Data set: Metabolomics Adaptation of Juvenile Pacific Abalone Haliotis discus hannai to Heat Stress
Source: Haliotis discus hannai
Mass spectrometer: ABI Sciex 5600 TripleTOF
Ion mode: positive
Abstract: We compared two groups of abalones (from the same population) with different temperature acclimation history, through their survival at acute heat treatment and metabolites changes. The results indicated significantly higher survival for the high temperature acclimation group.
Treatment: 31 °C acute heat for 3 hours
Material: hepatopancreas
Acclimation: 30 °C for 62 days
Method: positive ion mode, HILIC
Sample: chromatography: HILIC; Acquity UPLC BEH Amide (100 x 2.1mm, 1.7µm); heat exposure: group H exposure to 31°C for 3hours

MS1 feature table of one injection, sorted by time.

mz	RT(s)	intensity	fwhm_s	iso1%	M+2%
358.194	62	6.8e3	4	-	-
592.284	62	6.7e3	6	-	-
136.020	62	5.5e3	36	-	-
213.083	62	5.3e3	6	-	-
607.275	62	5.2e3	9	-	-
340.185	62	4.8e3	4	-	-
252.123	62	3.8e3	8	-	-
242.186	62	3.8e3	8	-	-
663.284	62	3.2e3	8	-	-
221.137	62	2.7e3	5	-	-
331.190	62	2.7e3	19	-	-
302.304	62	2.6e3	4	-	-
606.266	63	8.0e3	6	-	-
185.127	63	7.1e3	9	-	-
622.263	63	6.1e3	10	59	-
72.079	63	3.5e3	5	-	-
104.070	64	2.3e4	6	-	-
283.127	64	2.2e4	6	-	-
337.236	64	8.0e3	8	33	-
1069.532	64	5.5e3	7	93	-
533.625	64	4.4e3	13	-	-
584.256	64	4.0e3	10	-	-
125.035	64	2.6e3	6	-	-
567.257	64	1.5e4	19	-	-
317.209	64	1.3e4	12	-	-
508.324	64	1.1e4	6	46	7
217.106	64	8.9e3	21	-	-
433.242	64	8.8e3	8	39	17
1123.504	64	8.5e3	8	78	35
151.095	64	6.4e3	8	-	-
84.043	64	3.9e3	12	-	-
550.254	65	2.3e4	11	-	-
256.261	65	4.9e3	4	-	-
624.279	65	4.3e3	12	-	-
1176.461	65	4.2e3	25	-	-
608.278	65	3.7e3	11	-	-
424.361	65	3.3e3	43	-	-
303.230	65	2.9e3	7	-	-
569.272	65	2.5e3	12	-	-
442.342	65	2.5e3	8	-	-
173.091	66	2.2e4	7	13	-
102.054	66	1.3e4	5	-	-
328.258	66	6.7e3	17	-	-
273.436	66	4.9e3	5	-	-
1121.489	66	4.8e3	10	79	-
265.001	66	4.8e3	33	-	-
196.132	66	2.5e3	4	-	-
218.210	66	1.7e4	4	-	-
498.327	66	1.1e4	6	22	10
321.241	66	4.3e3	18	29	-
441.341	66	3.0e3	22	-	-
440.186	66	2.9e3	7	-	-
614.481	66	2.7e3	49	-	-
419.311	66	2.6e3	6	-	-
205.084	67	1.5e4	8	-	-
339.251	67	9.6e3	5	-	-
162.094	67	7.1e3	7	-	-
417.231	67	4.0e3	5	-	-
144.079	67	3.3e3	9	-	-
89.059	67	2.9e3	4	-	-
287.139	67	2.8e3	5	-	-
460.274	67	2.5e3	6	-	-
90.054	68	1.0e4	7	-	-
262.237	68	5.2e3	4	-	-
340.255	68	4.1e3	7	-	-
638.260	68	3.2e3	12	-	-
137.044	68	3.1e3	12	-	-
430.264	68	2.5e3	5	-	-
133.096	68	4.9e3	5	-	-
183.073	68	3.2e3	5	-	-
203.138	69	1.5e4	6	-	-
499.213	69	2.7e3	5	-	-
130.085	69	2.3e4	5	-	-
291.194	69	1.3e4	5	21	-
409.239	69	7.0e3	7	24	-
70.065	69	6.8e3	6	-	-
410.376	69	3.8e3	7	26	-
333.206	69	3.7e3	5	-	-
246.242	70	1.9e4	5	14	-
298.211	70	1.3e4	7	-	-
309.205	70	7.7e3	7	-	-
301.214	70	5.6e3	17	-	-
278.115	70	5.1e3	5	-	-
129.065	70	5.0e3	9	-	-
315.194	70	4.7e3	14	24	-
324.154	70	3.4e3	11	-	-
132.043	70	3.2e3	17	-	-
273.184	70	3.1e3	8	-	-
310.209	70	2.9e3	21	-	-
354.261	70	2.8e3	9	-	-
312.153	70	2.6e3	20	-	-
384.361	71	1.0e4	7	35	-
245.058	71	3.1e3	15	-	-
113.059	71	2.8e3	17	-	-
361.243	72	1.8e4	12	23	-
143.116	72	7.1e3	14	-	-
492.349	72	3.5e3	15	-	-
107.084	72	2.5e3	3	-	-
283.174	72	2.1e4	5	-	-
300.199	72	1.3e4	4	-	-
131.117	72	8.1e3	8	-	-
289.178	72	6.7e3	11	-	-
593.274	72	3.9e3	10	42	-
282.141	72	3.8e3	14	-	-
282.278	72	2.6e3	6	-	-
156.100	72	2.5e3	7	-	-
104.069	73	1.7e4	8	-	-
334.142	73	5.6e3	6	-	-
422.196	73	4.7e3	6	31	-
101.070	73	3.1e3	4	-	-
421.173	73	2.6e3	6	-	-
206.137	74	1.8e4	8	-	-
295.189	74	1.2e4	6	18	-
502.286	74	1.1e4	6	28	-
413.240	74	6.6e3	6	22	-
760.606	74	3.4e3	8	-	-
352.247	74	3.1e3	4	-	-
293.209	74	2.8e3	11	-	-
86.096	74	1.2e4	8	-	-
413.236	74	4.4e3	8	34	-
313.199	74	4.1e3	6	-	-
758.592	74	3.7e3	7	53	-
159.075	75	4.6e3	8	-	-
464.248	75	2.5e3	16	-	-
217.116	76	2.2e4	9	-	-
307.189	76	6.4e3	12	-	-
552.266	76	1.3e4	25	24	-
144.064	76	7.9e3	7	-	-
116.069	76	7.2e3	7	-	-
318.147	76	2.7e3	7	-	-
417.269	76	2.5e3	8	29	-
284.133	77	5.6e3	8	-	-
251.184	77	5.6e3	34	-	-
436.184	77	4.4e3	8	-	-
218.091	77	4.3e3	25	-	-
199.151	77	4.0e3	18	-	-
122.095	77	3.5e3	40	-	-
604.226	77	3.0e3	19	-	-
586.218	78	7.6e3	19	-	-
256.164	78	6.6e3	8	-	-
351.251	78	5.9e3	5	-	-
530.329	78	5.4e3	5	-	-
196.097	78	4.5e3	16	-	-
394.351	78	3.5e3	50	-	-
110.059	78	3.1e3	26	-	-
249.156	78	2.7e3	14	-	-
255.133	78	2.6e3	7	-	-
1173.448	78	2.7e4	16	76	39
283.126	78	1.8e4	7	-	-
211.106	78	1.3e4	8	-	-
337.236	78	8.5e3	11	-	-
148.038	78	8.1e3	39	-	-
132.079	78	5.4e3	10	-	-
219.213	78	2.5e3	7	-	-
163.122	79	2.4e4	11	14	-
300.191	79	1.4e4	10	-	-
169.096	79	3.7e3	10	-	-
106.064	79	2.7e3	20	-	-
602.213	79	2.5e3	12	-	-
344.226	80	2.4e4	11	15	-
115.049	80	8.7e3	6	-	-
496.418	80	2.9e3	58	-	-
90.054	80	2.7e4	7	-	-
327.200	80	1.2e4	10	-	-
254.247	80	1.2e4	5	-	-
229.117	80	7.2e3	7	-	-
152.069	80	4.9e3	17	-	-
359.227	80	4.6e3	32	30	-
208.082	80	4.3e3	7	-	-
262.237	80	3.1e3	7	-	-
348.190	80	2.9e3	16	-	-
168.101	82	6.6e3	7	-	-
173.069	82	5.1e3	8	-	-
355.127	82	3.2e3	7	-	-
237.156	82	2.6e3	26	-	-
291.194	82	9.2e3	8	-	-
351.165	82	5.4e3	13	-	-
468.387	82	3.5e3	40	-	-
118.060	82	3.4e3	6	-	-
206.089	82	3.4e3	12	-	-
609.208	82	2.7e3	16	-	-
367.281	82	2.5e3	9	-	-
296.133	83	5.2e3	9	-	-
498.326	84	5.4e3	11	30	-
244.103	84	4.8e3	8	-	-
1123.468	84	3.3e3	9	63	33
159.075	85	1.6e4	6	9	-
60.044	85	3.6e3	9	-	-
244.262	85	2.6e3	4	-	-
204.067	85	4.2e3	7	-	-
199.068	86	4.4e3	4	-	-
194.102	87	8.3e3	12	-	-
145.096	87	1.9e4	30	-	-
243.169	87	6.6e3	19	-	-
125.069	87	4.3e3	65	-	-
118.085	87	4.2e3	8	-	-
315.194	87	4.1e3	11	-	-
314.242	87	3.4e3	14	-	-
398.199	87	3.4e3	8	-	-
296.157	87	2.5e3	6	-	-
591.257	88	2.1e4	6	42	17
111.043	88	1.3e4	28	-	-
257.148	88	8.8e3	17	-	-
251.112	88	6.3e3	4	-	-
441.262	88	5.5e3	4	-	-
389.256	88	4.7e3	10	-	-
648.249	88	2.7e3	7	-	-
130.064	89	1.3e4	30	-	-
645.231	89	1.3e4	11	43	-
268.063	89	8.0e3	8	-	-
221.988	89	6.6e3	11	-	-
113.033	89	5.2e3	5	-	-
283.073	89	4.1e3	10	-	-
221.091	89	3.1e3	7	-	-
319.226	89	8.9e3	16	30	-
619.214	89	6.3e3	6	49	-
219.137	89	5.2e3	7	-	-
267.158	89	3.6e3	8	-	-
373.241	89	3.4e3	5	-	-
290.095	89	3.4e3	12	-	-
220.081	89	2.9e3	9	-	-
276.155	90	2.3e4	9	15	-
249.147	90	8.1e3	10	-	-
170.152	90	7.2e3	74	-	-
609.269	90	6.5e3	5	-	-
159.111	90	6.3e3	3	-	-
396.182	90	6.1e3	10	-	-
531.237	90	5.8e3	8	43	-
310.138	90	5.0e3	20	-	-
377.228	90	3.3e3	6	-	-
423.054	90	2.7e3	15	-	-
178.071	91	2.2e4	5	-	-
647.244	91	6.8e3	11	-	-
293.151	91	6.6e3	15	-	-
331.195	91	3.9e3	13	-	-
158.153	91	3.7e3	40	-	-
585.224	91	3.6e3	12	-	-
88.075	91	1.3e4	26	-	-
102.126	91	1.2e4	53	-	-
292.131	91	7.2e3	14	-	-
371.226	91	6.3e3	9	-	-
385.243	91	6.2e3	12	26	-
69.044	91	5.7e3	49	-	-
184.132	91	3.5e3	13	-	-
486.287	91	3.3e3	5	-	-
334.198	91	3.1e3	5	-	-
223.095	91	2.7e3	42	-	-
569.262	91	2.5e3	6	-	-
388.253	92	2.7e4	11	-	-
551.262	92	2.6e4	8	49	-
610.181	92	1.3e4	89	-	-
583.251	92	1.1e4	6	50	-
189.068	92	7.1e3	56	-	-
242.149	92	5.4e3	12	-	-
533.619	92	4.4e3	4	-	-
334.194	92	3.7e3	13	-	-
107.048	92	3.6e3	26	-	-
476.250	92	3.3e3	5	-	-
679.285	92	2.8e3	5	-	-
550.254	93	2.2e4	6	-	-
606.268	93	1.1e4	5	56	-
301.215	93	8.5e3	16	-	-
684.199	93	7.5e3	62	-	-
1069.526	93	7.2e3	4	105	28
251.185	93	6.6e3	4	-	-
172.060	93	6.5e3	14	-	-
229.153	93	6.1e3	11	-	-
608.280	93	4.7e3	5	-	-
1121.487	93	4.5e3	8	89	70
557.247	93	4.2e3	4	-	-
663.286	93	4.1e3	6	-	-
242.146	93	4.0e3	8	-	-
441.342	93	3.4e3	9	-	-
401.237	93	3.2e3	38	-	-
448.220	93	3.0e3	7	-	-
567.257	93	1.4e4	8	37	-
622.265	93	1.2e4	5	47	-
638.258	93	5.2e3	5	50	-
624.276	93	4.3e3	6	-	-
534.624	93	2.9e3	6	-	-
1125.485	93	2.8e3	6	60	-
157.096	94	2.4e4	8	-	-
432.279	94	2.1e4	11	29	-
566.247	94	6.9e3	13	-	-
309.224	94	5.7e3	5	-	-
247.074	94	5.2e3	13	-	-
525.323	94	4.2e3	15	-	-
415.252	94	3.3e3	10	-	-
664.290	94	3.1e3	6	-	-
512.413	94	2.7e3	25	-	-
661.225	94	2.7e3	3	-	-
540.443	94	2.6e3	47	-	-
539.160	94	2.5e3	10	-	-
116.070	95	1.1e4	7	-	-
304.185	95	8.5e3	8	-	-
286.175	95	5.1e3	11	-	-
604.251	95	4.3e3	13	-	-
375.214	95	2.9e3	11	-	-
213.084	95	2.9e3	7	-	-
134.080	95	2.6e4	7	-	-
351.252	95	5.9e3	5	24	-
129.101	95	5.2e3	8	-	-
318.211	95	4.4e3	5	-	-
300.092	96	1.3e4	9	12	-
108.054	96	5.5e3	52	-	-
192.104	96	3.3e3	12	-	-
530.329	96	3.3e3	5	-	-
627.190	96	3.0e3	7	34	77
84.043	98	1.7e4	6	-	-
1177.469	98	1.3e4	6	66	61
180.068	98	8.0e3	6	-	-
82.052	98	3.4e3	22	-	-
384.360	98	2.7e3	14	-	-
565.242	99	8.4e3	20	-	-
201.086	99	4.7e3	4	-	-
424.214	99	4.5e3	6	33	-
163.041	99	3.6e3	3	-	-
377.228	99	2.9e3	12	30	-
218.111	99	8.9e3	6	-	-
314.091	99	3.2e3	8	-	-
597.266	99	2.7e3	6	52	-
1176.461	100	1.6e4	6	-	-
168.064	100	1.3e4	12	-	-
295.124	100	4.2e3	6	26	-
107.084	100	2.8e3	13	-	-
169.095	100	2.6e3	4	-	-
200.139	100	2.6e3	11	-	-
120.064	101	2.2e4	6	-	-
393.150	101	1.7e4	13	-	-
150.053	101	1.6e4	12	-	-
254.246	101	4.7e3	10	-	-
317.180	102	2.1e4	9	17	-
1123.467	102	3.2e3	4	97	-
214.117	102	3.1e3	5	-	-
61.039	102	4.2e3	4	-	-
138.054	102	2.5e3	10	-	-
111.054	103	1.2e4	14	-	-
609.207	103	4.1e3	6	-	-
476.304	104	1.7e4	9	22	-
335.219	104	1.5e4	10	26	-
524.319	104	7.8e3	12	-	-
586.217	104	7.5e3	7	-	-
603.221	104	7.4e3	17	-	-
474.933	104	5.3e3	9	19	46
394.153	104	4.2e3	13	18	-
330.164	104	3.6e3	6	-	-
285.252	104	3.6e3	62	-	-
262.137	104	3.2e3	5	-	-
472.934	104	2.6e3	7	-	-
371.313	105	2.7e3	12	-	-
321.241	106	1.5e4	8	23	-
369.262	106	3.6e3	8	-	-
238.109	106	2.5e3	7	-	-
333.204	107	1.4e4	6	21	-
315.194	107	9.6e3	9	21	-
430.263	107	5.5e3	15	26	-
585.249	107	5.1e3	7	-	-
619.214	107	5.0e3	7	-	-
153.053	107	4.2e3	11	-	-
328.258	107	3.9e3	29	-	-
307.188	107	3.7e3	6	-	-
218.090	107	3.3e3	13	-	-
297.183	107	3.0e3	9	-	-
220.026	107	2.7e3	9	-	-
647.212	107	2.7e3	10	-	-
132.043	107	2.5e3	25	-	-
205.084	107	1.9e4	85	19	-
283.175	107	1.2e4	11	14	-
147.115	107	6.1e3	7	-	-
237.156	107	6.1e3	28	-	-
337.106	107	6.0e3	34	23	-
143.080	107	5.7e3	6	-	-
229.154	107	4.7e3	4	-	-
214.142	107	4.6e3	4	-	-
378.994	107	4.2e3	5	-	-
289.178	107	4.0e3	7	-	-
176.055	107	3.6e3	6	-	-
252.194	107	3.0e3	4	-	-
470.295	108	2.7e4	12	26	6
226.067	108	2.5e4	4	-	-
361.242	108	1.2e4	10	22	-
424.213	108	7.8e3	7	29	-
148.038	108	7.0e3	24	-	-
352.250	108	3.9e3	6	-	-
285.143	108	3.9e3	7	-	-
232.127	108	3.8e3	4	-	-
299.199	108	3.4e3	5	-	-
107.048	108	3.2e3	7	-	-
184.131	108	2.8e3	7	-	-
122.059	108	2.7e3	48	-	-
705.282	109	2.0e4	46	41	15
111.043	109	1.4e4	4	-	-
317.209	109	8.8e3	6	-	-
703.266	109	8.7e3	28	48	-
249.155	109	7.6e3	18	-	-
201.122	109	6.5e3	13	-	-
386.122	109	6.1e3	7	-	-
199.151	109	4.9e3	65	-	-
531.237	109	4.8e3	7	46	-
139.085	109	4.6e3	71	-	-
